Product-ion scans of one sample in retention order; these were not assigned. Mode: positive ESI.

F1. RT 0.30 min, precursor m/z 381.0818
381.0800 | 100
183.0447 | 7
203.0450 | 6
174.0412 | 6
259.1536 | 6
179.0355 | 6
377.9811 | 6
143.0136 | 6
138.0534 | 5
145.0318 | 5

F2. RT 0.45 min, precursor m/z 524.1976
165.0555 | 100
182.0811 | 84
136.0763 | 67
184.0733 | 42
123.0431 | 32
147.0442 | 15
137.0821 | 13
183.0844 | 10
180.0545 | 9
183.0499 | 9

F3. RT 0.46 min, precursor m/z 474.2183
132.1025 | 100
86.0973 | 33
133.1059 | 13
181.0644 | 12
127.0389 | 10
163.0595 | 9
91.0401 | 7
134.0439 | 7
380.1271 | 6
257.1092 | 5

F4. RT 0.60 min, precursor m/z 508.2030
120.0814 | 100
166.0867 | 92
167.0890 | 10
121.0850 | 9
149.0604 | 8
131.0492 | 6
103.0551 | 4
145.0508 | 3
107.0496 | 2
91.0414 | 2

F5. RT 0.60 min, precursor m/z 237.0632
119.0139 | 100
98.9760 | 71
212.1102 | 71
158.9903 | 69
143.0015 | 66
157.0985 | 62
212.0696 | 60
87.0455 | 58
128.0203 | 56
194.0947 | 54

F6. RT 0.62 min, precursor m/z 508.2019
120.0812 | 100
166.0867 | 89
121.0844 | 15
167.0908 | 10
103.0544 | 10
149.0598 | 8
163.0577 | 5
365.1047 | 4
107.0488 | 4
131.0483 | 4

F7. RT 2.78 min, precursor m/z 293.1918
202.1084 | 100
102.0916 | 84
145.0496 | 76
123.1165 | 47
99.0444 | 26
101.0244 | 15
203.1123 | 11
124.1202 | 11
128.1079 | 10
81.0707 | 9

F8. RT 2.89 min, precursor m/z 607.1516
301.0722 | 100
302.0745 | 16
329.0668 | 13
303.0695 | 9
226.0252 | 8
329.1560 | 5
208.0171 | 5
304.0695 | 4
183.1089 | 4
255.1017 | 4

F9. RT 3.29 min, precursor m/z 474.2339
260.1135 | 100
203.0544 | 17
353.0924 | 16
156.0773 | 15
261.1150 | 14
123.1172 | 12
474.2328 | 12
220.0811 | 11
86.0948 | 9
202.0985 | 9

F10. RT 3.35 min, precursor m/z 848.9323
358.1964 | 100
211.1449 | 44
359.1991 | 31
183.1503 | 28
261.1437 | 13
512.3124 | 12
173.1274 | 12
212.1507 | 10
102.0542 | 10
698.3385 | 9

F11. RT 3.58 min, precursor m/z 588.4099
588.4089 | 100
171.1125 | 7
184.0732 | 5
276.9759 | 5
246.1367 | 5
93.0661 | 5
169.1344 | 4
443.0419 | 4
381.3113 | 4
569.4390 | 4

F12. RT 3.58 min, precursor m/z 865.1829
298.1764 | 100
183.1506 | 72
215.1413 | 72
116.0700 | 52
211.1461 | 45
187.1091 | 38
84.0433 | 37
322.1773 | 31
413.2194 | 30
556.2697 | 27

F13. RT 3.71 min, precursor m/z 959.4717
286.1750 | 100
183.1494 | 36
287.1792 | 24
211.1432 | 21
184.1545 | 16
858.8930 | 14
189.1241 | 12
185.1653 | 10
385.2412 | 9
242.1505 | 9

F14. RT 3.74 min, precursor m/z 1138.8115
286.1777 | 100
366.1387 | 30
211.1431 | 27
183.1529 | 18
287.1791 | 15
1018.7648 | 15
86.0960 | 15
96.0448 | 13
847.0861 | 13
1067.2695 | 13

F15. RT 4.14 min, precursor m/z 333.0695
333.0685 | 100
100.9684 | 17
173.0642 | 12
232.0007 | 10
94.0540 | 10
319.0707 | 10
126.0699 | 10
108.0499 | 9
256.1674 | 9
213.0335 | 9

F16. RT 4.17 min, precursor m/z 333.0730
333.0700 | 100
243.0739 | 17
177.0545 | 12
156.0132 | 11
99.0451 | 10
255.1529 | 9
176.0231 | 8
158.0258 | 8
114.0007 | 8
170.9906 | 8

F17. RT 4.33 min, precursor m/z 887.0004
205.1175 | 100
136.0756 | 96
185.1301 | 93
157.1342 | 81
197.1293 | 81
183.1481 | 67
572.3318 | 64
298.2079 | 64
169.1340 | 60
230.1122 | 50

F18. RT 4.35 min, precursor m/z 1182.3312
185.1262 | 100
298.2138 | 62
86.0967 | 41
426.2339 | 33
783.4393 | 33
157.1405 | 31
411.2963 | 30
408.2246 | 29
353.2030 | 29
782.4329 | 28

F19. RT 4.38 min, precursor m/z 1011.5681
226.1186 | 100
268.1670 | 59
169.0987 | 39
410.2420 | 37
770.4116 | 35
523.3247 | 33
183.1465 | 31
367.2350 | 29
578.3314 | 29
883.5106 | 28

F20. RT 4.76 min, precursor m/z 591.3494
278.1915 | 100
233.1335 | 21
279.1951 | 21
234.1366 | 8
105.0704 | 5
155.0875 | 4
191.0862 | 4
91.0548 | 4
246.9784 | 3
117.0709 | 3

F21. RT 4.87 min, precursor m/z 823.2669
129.1032 | 100
120.0803 | 43
110.0721 | 29
257.1126 | 28
739.3989 | 25
167.1163 | 24
233.1714 | 24
169.1319 | 24
187.1060 | 24
114.0912 | 24

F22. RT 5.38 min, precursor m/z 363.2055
237.1012 | 100
219.0914 | 90
183.0720 | 64
201.0840 | 32
255.1139 | 21
107.0890 | 17
238.1045 | 17
240.9287 | 14
93.0699 | 14
125.0921 | 13

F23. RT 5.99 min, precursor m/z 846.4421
119.0866 | 100
437.1933 | 78
415.2118 | 57
135.0814 | 39
120.0902 | 24
416.2134 | 24
281.1370 | 20
438.1953 | 9
397.2083 | 8
282.1422 | 7

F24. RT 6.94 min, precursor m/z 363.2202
105.0014 | 100
195.0301 | 19
177.0188 | 15
89.0056 | 12
109.1000 | 12
201.1288 | 10
130.9350 | 9
226.9594 | 9
249.1020 | 9
305.1633 | 9

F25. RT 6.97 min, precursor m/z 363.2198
105.0012 | 100
85.0302 | 14
347.0917 | 10
127.1101 | 10
360.1820 | 10
123.0089 | 10
273.1024 | 10
301.2278 | 10
106.0036 | 9
185.0751 | 9

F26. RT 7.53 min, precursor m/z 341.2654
341.2678 | 100
125.9742 | 13
323.0727 | 13
191.1025 | 13
299.1579 | 12
228.1107 | 11
128.9565 | 11
88.0480 | 11
159.1206 | 11
149.0593 | 9

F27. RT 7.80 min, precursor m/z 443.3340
443.3338 | 100
249.1649 | 6
132.1068 | 6
153.1005 | 6
113.0997 | 6
410.0610 | 6
240.0808 | 6
186.9621 | 5
201.0218 | 5
242.8979 | 5

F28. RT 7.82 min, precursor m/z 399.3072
399.3083 | 100
93.0700 | 11
80.9470 | 11
243.0746 | 10
311.8179 | 10
158.0893 | 9
312.8542 | 9
383.2236 | 9
107.0871 | 9
176.9878 | 9

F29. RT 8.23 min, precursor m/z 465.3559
465.3528 | 100
401.4282 | 13
187.0354 | 12
272.1407 | 11
186.1231 | 11
225.0438 | 11
240.0899 | 11
239.0961 | 10
242.8452 | 10
172.1007 | 10

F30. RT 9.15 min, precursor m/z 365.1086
365.1070 | 100
184.8890 | 21
198.0779 | 16
161.0234 | 14
305.0832 | 14
149.0270 | 13
158.9641 | 13
251.0470 | 13
274.7169 | 12
279.2492 | 12

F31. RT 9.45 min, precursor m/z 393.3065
149.0269 | 100
150.0290 | 32
393.3100 | 12
184.8912 | 11
249.1607 | 10
158.9641 | 9
109.1030 | 9
137.0815 | 8
366.0419 | 8
209.0438 | 8

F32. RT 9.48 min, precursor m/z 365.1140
365.1159 | 100
184.8898 | 15
90.9755 | 12
175.1586 | 12
221.1535 | 11
169.0668 | 11
137.1050 | 10
137.1376 | 10
159.0868 | 10
116.0556 | 10

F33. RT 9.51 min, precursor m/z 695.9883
533.3472 | 100
87.0460 | 94
145.0910 | 93
203.1300 | 83
117.0967 | 68
160.1542 | 68
325.9597 | 64
87.9476 | 61
229.1482 | 56
262.9267 | 56

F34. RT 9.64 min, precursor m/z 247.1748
124.0904 | 100
148.0925 | 48
107.0666 | 13
125.0932 | 13
165.1205 | 12
206.1445 | 11
83.0610 | 11
170.0933 | 11
189.0967 | 11
135.9749 | 10

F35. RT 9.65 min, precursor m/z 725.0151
87.0456 | 100
203.1348 | 79
261.1785 | 67
365.1203 | 62
145.0909 | 56
359.2204 | 49
200.1313 | 49
515.3296 | 46
723.4994 | 43
197.1243 | 39

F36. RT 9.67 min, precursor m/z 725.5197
87.0485 | 100
203.1368 | 50
675.4553 | 48
284.8186 | 39
399.2488 | 37
365.1209 | 36
417.2603 | 34
261.1783 | 30
446.2923 | 30
97.1047 | 29

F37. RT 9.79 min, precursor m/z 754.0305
87.0456 | 100
115.0814 | 98
117.0932 | 83
90.9766 | 76
734.5114 | 70
733.5104 | 69
233.1852 | 60
200.1270 | 59
261.1768 | 57
590.3799 | 57

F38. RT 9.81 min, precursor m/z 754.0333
87.0468 | 100
203.1327 | 54
475.2971 | 45
200.1333 | 32
117.0939 | 31
243.9464 | 27
341.2035 | 23
175.1391 | 23
99.0887 | 21
233.1840 | 21

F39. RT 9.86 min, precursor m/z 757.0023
757.0061 | 100
87.0459 | 33
184.0787 | 24
203.1319 | 19
733.5045 | 19
88.0493 | 15
748.4899 | 15
755.4667 | 15
248.9707 | 14
216.9241 | 13

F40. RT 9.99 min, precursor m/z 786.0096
786.0148 | 100
87.0430 | 27
184.0722 | 26
284.8148 | 22
203.1271 | 16
261.1706 | 13
243.9474 | 13
763.0127 | 13
117.0917 | 12
762.5096 | 12

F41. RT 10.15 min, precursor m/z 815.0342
815.0354 | 100
203.1270 | 15
87.0447 | 14
200.1223 | 10
262.1758 | 10
476.2862 | 9
226.9479 | 9
341.1936 | 9
533.3372 | 8
765.3271 | 8

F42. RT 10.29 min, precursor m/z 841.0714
117.0898 | 100
145.0889 | 66
649.4213 | 57
319.2075 | 55
200.1236 | 54
203.1295 | 52
417.2436 | 47
87.0462 | 44
233.1751 | 43
204.1300 | 42

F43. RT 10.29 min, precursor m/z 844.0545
844.0558 | 100
87.0444 | 39
229.1442 | 28
359.2058 | 23
203.1246 | 22
200.1240 | 15
821.5534 | 13
417.2514 | 12
503.3127 | 11
342.1959 | 11

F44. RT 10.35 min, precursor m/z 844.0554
844.0543 | 100
203.1262 | 17
86.9843 | 14
226.9552 | 13
157.1212 | 13
319.2147 | 13
707.4529 | 13
489.3990 | 12
87.0443 | 12
88.0536 | 12

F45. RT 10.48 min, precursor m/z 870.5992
203.1276 | 100
87.0435 | 66
261.1693 | 65
341.1935 | 47
287.1849 | 37
226.9547 | 34
115.0724 | 32
234.1853 | 32
200.1190 | 28
101.0747 | 28

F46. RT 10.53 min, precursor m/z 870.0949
203.1271 | 100
291.2153 | 74
359.2067 | 59
200.1299 | 56
533.3256 | 56
850.0648 | 56
417.2511 | 55
591.3818 | 52
704.4819 | 52
88.0479 | 52

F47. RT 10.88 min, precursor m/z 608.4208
608.4223 | 100
162.9991 | 6
148.9891 | 5
203.0647 | 4
348.3522 | 4
606.5118 | 4
425.0039 | 4
158.9708 | 3
430.9131 | 3
120.9869 | 3

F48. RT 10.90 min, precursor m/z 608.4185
608.4218 | 100
606.4238 | 13
90.9818 | 12
162.9978 | 12
418.1182 | 12
115.0741 | 11
537.7812 | 11
606.6830 | 11
148.9840 | 11
191.0694 | 11

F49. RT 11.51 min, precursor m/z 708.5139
551.3279 | 100
607.3918 | 86
495.2678 | 86
663.4534 | 79
664.4559 | 40
552.3339 | 39
608.3943 | 37
496.2691 | 25
439.2033 | 23
440.2124 | 12

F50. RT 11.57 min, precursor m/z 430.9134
365.1059 | 100
226.9524 | 34
158.9646 | 32
90.9773 | 32
429.3428 | 25
366.1064 | 20
429.2935 | 16
429.2239 | 14
101.0709 | 13
388.1469 | 13

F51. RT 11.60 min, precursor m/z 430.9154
365.1067 | 100
158.9638 | 73
226.9532 | 28
429.2922 | 24
90.9776 | 20
429.3165 | 19
100.1140 | 17
218.9171 | 14
84.1183 | 13
233.9639 | 13

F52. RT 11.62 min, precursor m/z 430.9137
365.1070 | 100
429.2831 | 27
158.9642 | 22
90.9791 | 20
366.1088 | 16
429.2489 | 16
101.0607 | 15
429.3239 | 15
366.1862 | 14
387.2302 | 14

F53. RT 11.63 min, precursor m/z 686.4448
686.4440 | 100
533.3275 | 27
200.1189 | 22
177.1200 | 20
117.0945 | 20
90.9800 | 18
133.0841 | 18
203.1230 | 18
328.0761 | 18
261.1711 | 18

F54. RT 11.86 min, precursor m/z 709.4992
641.5115 | 100
642.5139 | 44
643.5240 | 15
165.0751 | 10
200.1212 | 8
707.4751 | 8
347.1813 | 8
393.2272 | 8
350.7238 | 7
450.1125 | 7

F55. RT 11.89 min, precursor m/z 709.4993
641.5100 | 100
642.5128 | 54
643.5152 | 17
162.9996 | 16
292.9608 | 13
205.0126 | 12
551.4669 | 12
446.2867 | 12
308.8940 | 12
440.9527 | 12

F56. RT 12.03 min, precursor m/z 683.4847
615.4948 | 100
616.4944 | 61
389.2677 | 16
467.8272 | 13
617.4919 | 13
335.2517 | 13
224.0732 | 12
437.3248 | 12
639.4161 | 12
232.1156 | 12

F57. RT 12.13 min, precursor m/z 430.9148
365.1046 | 100
158.9645 | 49
226.9523 | 38
90.9766 | 32
162.9954 | 17
429.3168 | 15
135.0060 | 14
428.3108 | 13
148.9819 | 12
255.0990 | 12

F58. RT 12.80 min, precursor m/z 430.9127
365.1037 | 100
158.9622 | 56
90.9763 | 41
428.3079 | 23
226.9470 | 18
429.2791 | 14
151.1461 | 13
177.0141 | 13
97.0289 | 13
368.3340 | 13

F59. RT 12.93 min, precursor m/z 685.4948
617.5081 | 100
618.5157 | 44
619.5192 | 29
683.4398 | 27
620.5314 | 18
613.5248 | 17
87.0437 | 16
172.0979 | 15
274.9649 | 14
205.1063 | 14

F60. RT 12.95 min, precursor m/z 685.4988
617.5146 | 100
618.5096 | 28
683.4532 | 24
619.5169 | 19
391.2509 | 16
307.1429 | 15
215.1888 | 14
175.0787 | 14
212.0626 | 14
175.1452 | 13

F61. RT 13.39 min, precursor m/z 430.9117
365.1075 | 100
158.9639 | 58
226.9516 | 48
90.9780 | 39
429.2758 | 27
429.3173 | 20
428.3094 | 19
429.3730 | 17
429.2387 | 17
276.9515 | 16

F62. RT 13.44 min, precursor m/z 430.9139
365.1083 | 100
158.9652 | 38
226.9534 | 37
90.9774 | 37
429.3250 | 20
429.2510 | 14
429.2863 | 14
163.0014 | 14
227.0266 | 13
385.2384 | 13

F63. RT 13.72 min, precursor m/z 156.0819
156.0829 | 100
128.0657 | 10
77.0395 | 8
115.0555 | 6
143.0757 | 6
154.0660 | 6
104.0464 | 4
53.0832 | 4
154.1507 | 4
145.0632 | 3

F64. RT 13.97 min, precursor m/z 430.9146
365.1072 | 100
90.9789 | 61
226.9526 | 32
158.9666 | 32
213.0104 | 21
429.3064 | 20
285.2483 | 19
366.1106 | 16
222.9617 | 15
428.3097 | 14

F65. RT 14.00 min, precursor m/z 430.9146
365.1055 | 100
226.9500 | 37
158.9650 | 25
366.1100 | 22
429.2795 | 16
428.3032 | 14
90.9784 | 13
213.0141 | 13
267.0453 | 13
347.0919 | 13

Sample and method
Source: Homo sapiens
MS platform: maXis
Material: breast milk
Method: RPLC positive mode, maXis impact HD
Dataset: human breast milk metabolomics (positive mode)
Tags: breast milk, prenatal, drugs
